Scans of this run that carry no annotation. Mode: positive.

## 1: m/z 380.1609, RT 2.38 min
114.116 6
128.052 4
166.051 5
185.119 4
196.101 5
250.077 4
261.129 32
262.898 4
266.883 20
275.185 4
293.012 100
320.330 12
322.243 5
337.136 27
344.319 6
345.223 5
347.412 5
348.178 24
361.234 12
362.217 44
363.341 21
373.904 7

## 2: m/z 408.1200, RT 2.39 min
114.066 100
115.062 29
116.064 17
293.052 15
294.127 6
295.073 20
376.114 4
390.478 6
399.694 39

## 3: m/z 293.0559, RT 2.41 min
197.051 41
215.033 100
242.966 14
260.987 100
274.973 59

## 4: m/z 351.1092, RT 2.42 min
98.917 6
127.113 12
129.086 4
164.189 4
172.056 12
177.157 4
193.233 16
210.137 100
211.204 58
218.183 28
239.086 11
291.202 9
292.173 12
293.161 73
303.290 13
305.339 7
308.286 26
319.155 15
321.259 13
331.388 34
333.308 40
334.132 10

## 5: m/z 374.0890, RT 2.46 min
114.034 100
140.124 4
175.161 4
209.941 3
254.060 6
261.185 18
307.154 5
310.152 4
316.165 5
330.102 3
356.266 6
357.236 27

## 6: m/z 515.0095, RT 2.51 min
104.992 33
186.996 100
269.000 49

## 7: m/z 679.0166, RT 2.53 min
104.992 11
186.996 48
268.999 100

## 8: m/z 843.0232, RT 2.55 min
515.027 16
596.988 4
678.126 9
679.049 100
760.131 5
761.041 39

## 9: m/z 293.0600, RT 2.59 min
128.950 21
197.036 42
215.049 95
243.039 15
261.032 100
275.028 54

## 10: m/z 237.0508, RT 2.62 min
119.088 18
141.117 3
163.178 6
179.110 3
205.067 100
219.197 10

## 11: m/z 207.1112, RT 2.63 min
55.074 4
62.957 12
109.108 6
121.140 39
131.091 57
135.158 30
140.011 3
145.174 9
151.173 9
161.865 6
164.082 8
165.215 22
166.194 4
170.036 20
171.107 5
175.069 25
179.133 21
189.211 100
190.173 7

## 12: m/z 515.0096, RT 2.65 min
104.992 33
186.996 100
268.999 48

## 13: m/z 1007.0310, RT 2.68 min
678.953 6
760.912 4
842.074 11
843.008 100
924.139 3
925.018 22

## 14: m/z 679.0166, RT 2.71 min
104.992 11
186.996 47
269.000 100

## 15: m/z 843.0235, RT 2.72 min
514.965 16
596.948 5
678.419 14
679.058 100
760.990 43

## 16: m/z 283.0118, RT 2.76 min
89.100 52
105.077 7
119.018 7
133.148 55
165.113 8
166.156 7
177.140 68
195.141 37
197.144 9
199.250 15
201.031 20
207.161 9
208.160 49
209.091 38
219.128 15
220.968 8
223.239 57
225.101 9
250.092 16
251.065 41
265.191 100
266.129 12

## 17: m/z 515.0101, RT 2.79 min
104.992 32
186.996 100
269.000 45

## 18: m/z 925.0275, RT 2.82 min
596.976 9
679.041 6
760.158 11
761.062 100
841.780 3
843.020 93
883.893 3

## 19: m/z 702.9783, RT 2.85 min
456.929 3
538.909 64
619.505 3
620.912 100
643.249 3
685.426 5

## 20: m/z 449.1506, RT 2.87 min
260.993 6
337.025 53
393.088 100
449.150 13

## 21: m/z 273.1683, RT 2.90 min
114.143 3
123.087 3
133.061 100
140.167 4
171.150 5
174.225 8
191.119 9
193.184 3
197.120 5
205.201 4
213.050 9
215.023 5
229.233 4
231.242 3
241.026 17
245.160 4
255.238 94
256.233 9

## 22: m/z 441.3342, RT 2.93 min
102.111 23
140.109 21
184.144 54
258.155 10
301.206 11
302.194 14
341.228 100
341.913 3

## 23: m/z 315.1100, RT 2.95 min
181.165 6
187.161 18
197.091 5
199.064 6
209.169 7
213.176 6
216.124 9
227.111 12
233.085 10
243.218 5
255.205 34
256.222 7
257.007 7
269.214 17
272.195 5
273.106 7
279.135 12
283.018 100
283.886 6
296.186 8
297.148 62
298.120 9

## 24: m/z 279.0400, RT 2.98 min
146.064 100
174.149 18
279.040 46

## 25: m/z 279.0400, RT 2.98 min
146.031 100
174.118 17
205.005 8
261.149 4

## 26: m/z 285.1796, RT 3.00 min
123.042 14
137.130 8
145.096 10
155.114 9
196.177 7
197.144 14
199.093 8
203.056 13
211.121 13
217.126 19
219.127 6
223.037 6
225.130 27
227.092 11
229.056 8
239.051 15
241.066 8
243.157 14
249.161 16
253.205 31
267.125 100
268.047 8

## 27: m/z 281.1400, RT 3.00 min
146.064 7
147.068 5
148.060 16
163.095 4
188.091 8
189.097 7
205.106 20
206.112 20
220.117 46
221.123 100
248.112 5
249.118 12
281.137 10

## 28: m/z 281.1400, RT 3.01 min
146.088 4
147.078 4
148.082 12
174.197 3
205.134 19
206.109 17
220.095 8
221.144 19
248.155 56
249.110 100
249.716 3
263.190 11

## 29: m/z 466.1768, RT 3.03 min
337.025 21
393.088 100
449.151 10

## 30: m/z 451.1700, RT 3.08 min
117.010 3
135.021 3
165.032 15
175.016 6
231.079 7
275.069 4
313.121 5
321.030 5
331.132 100
339.041 13
369.184 8
377.093 42
387.195 54
395.103 89
433.156 51
451.165 40

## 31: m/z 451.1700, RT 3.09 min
331.161 4
387.174 52
394.299 9
395.113 100
433.149 48

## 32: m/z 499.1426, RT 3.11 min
189.032 14
198.993 13
213.009 20
245.095 19
331.088 5
387.018 28
443.081 100
499.143 12

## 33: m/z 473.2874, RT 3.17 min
184.130 4
302.195 10
333.170 17
373.156 100
373.854 4
409.171 3
417.216 7
426.292 19
455.263 4

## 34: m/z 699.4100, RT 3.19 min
159.052 4
166.166 5
202.072 19
216.096 50
284.170 100
285.172 4
298.201 96
367.298 5
402.141 32
416.279 14
485.314 76
499.283 96
525.475 5
567.353 34
581.391 39
599.400 75
615.192 4
639.324 7
641.244 6
655.348 5
681.255 8
682.270 5

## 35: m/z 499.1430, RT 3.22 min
189.032 24
198.993 18
213.009 5
245.095 31
387.018 31
443.081 100
499.143 8

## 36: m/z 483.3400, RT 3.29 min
184.170 42
285.182 4
385.271 100

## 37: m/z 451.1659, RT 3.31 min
331.157 4
387.205 50
395.110 100
433.171 48

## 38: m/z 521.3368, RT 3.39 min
461.235 3
463.129 4
485.354 100
486.021 4
503.259 8
504.327 5

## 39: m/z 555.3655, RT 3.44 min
166.133 4
216.083 18
298.162 70
341.191 18
423.287 100

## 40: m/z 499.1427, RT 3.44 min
189.032 25
198.993 20
245.095 34
387.017 32
443.080 100
499.143 9

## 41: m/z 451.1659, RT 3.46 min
331.142 4
387.178 51
395.075 100
433.141 44
451.170 7

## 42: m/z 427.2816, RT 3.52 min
123.091 8
140.123 13
185.101 5
258.158 49
269.217 5
297.196 3
315.258 13
325.196 5
339.230 4
367.217 7
369.207 3
380.226 100
409.236 19
410.311 6
418.759 4

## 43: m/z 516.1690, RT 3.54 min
458.222 5
463.847 4
481.277 5
498.441 10
499.162 100
507.573 7
510.659 6

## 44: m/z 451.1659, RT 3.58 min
331.114 4
387.177 53
395.068 100
433.122 44
451.161 6

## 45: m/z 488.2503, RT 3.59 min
123.106 6
185.173 5
216.103 86
274.109 100
298.223 7
356.224 6
471.295 15
482.033 8

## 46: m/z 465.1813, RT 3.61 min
331.129 4
377.094 3
387.176 63
409.077 65
433.133 100

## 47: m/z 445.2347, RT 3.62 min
195.219 5
253.223 8
268.934 6
271.256 51
303.279 5
313.081 14
329.047 5
357.238 13
383.377 6
385.187 22
387.141 17
389.220 18
399.393 9
401.112 11
403.235 7
409.292 19
413.357 14
415.163 6
427.238 78
428.368 100
429.147 46
436.782 14

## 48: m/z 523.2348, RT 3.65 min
275.227 8
393.292 5
409.122 7
423.120 26
433.252 9
435.178 6
449.294 6
451.239 10
458.911 6
463.161 39
465.112 100
467.297 6
476.530 5
479.230 8
481.104 6
487.163 11
489.285 5
491.061 6
495.205 7
505.236 45
506.156 20
514.322 12

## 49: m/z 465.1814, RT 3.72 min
331.132 4
387.206 64
409.118 32
433.138 100

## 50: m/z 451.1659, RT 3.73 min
331.133 4
387.155 52
395.062 100
433.135 47
451.162 6

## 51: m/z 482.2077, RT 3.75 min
425.099 6
426.168 3
464.361 11
465.185 100

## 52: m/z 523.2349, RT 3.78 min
463.266 5
465.195 100
505.451 7
506.198 4
515.068 3

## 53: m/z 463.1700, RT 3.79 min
275.009 15
351.041 21
407.104 100
463.166 31

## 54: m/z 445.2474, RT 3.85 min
137.094 7
181.120 7
213.262 11
239.162 7
245.179 9
253.207 11
271.187 23
297.097 10
313.332 9
315.274 7
333.129 9
341.373 7
376.031 12
385.113 26
389.192 10
401.120 17
409.265 20
410.244 9
426.415 23
427.247 100
428.281 66
429.175 65

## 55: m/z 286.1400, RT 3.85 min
112.076 4
135.045 8
147.099 30
201.055 100

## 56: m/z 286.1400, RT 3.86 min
147.104 11
201.049 100
268.265 3

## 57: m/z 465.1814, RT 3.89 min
331.144 4
387.199 65
409.099 39
433.170 100

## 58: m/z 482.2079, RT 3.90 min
404.134 4
425.113 5
426.152 4
464.455 13
465.174 100

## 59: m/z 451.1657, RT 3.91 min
331.113 4
387.202 48
395.095 100
433.144 44
451.171 6

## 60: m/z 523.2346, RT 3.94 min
423.290 3
463.166 10
464.509 4
465.284 100
491.398 4
505.175 7
506.228 6
514.960 9

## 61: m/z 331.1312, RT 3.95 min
83.056 12
101.043 5
174.997 73
181.072 6
227.034 9
231.047 46
275.032 100
313.110 7

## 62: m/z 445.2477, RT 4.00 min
163.131 8
181.156 6
209.123 11
220.946 4
233.147 5
241.010 3
271.164 7
275.069 6
291.253 7
300.248 6
313.090 4
327.194 12
351.420 5
362.863 5
377.245 9
389.212 7
412.668 7
415.342 4
427.287 28
428.444 100
429.240 18
436.882 18

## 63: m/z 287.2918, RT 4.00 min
104.069 9
128.071 11
147.080 100

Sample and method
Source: Homo sapiens
Instrument: LTQ Velos ETD
Study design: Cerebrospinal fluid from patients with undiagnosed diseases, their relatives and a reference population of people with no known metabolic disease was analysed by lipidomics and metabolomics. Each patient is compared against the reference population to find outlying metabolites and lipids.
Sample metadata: method: LC-MS/MS lipidomics, positive mode; clinical group: reference population, no known metabolic disease; material: cerebrospinal fluid
Project: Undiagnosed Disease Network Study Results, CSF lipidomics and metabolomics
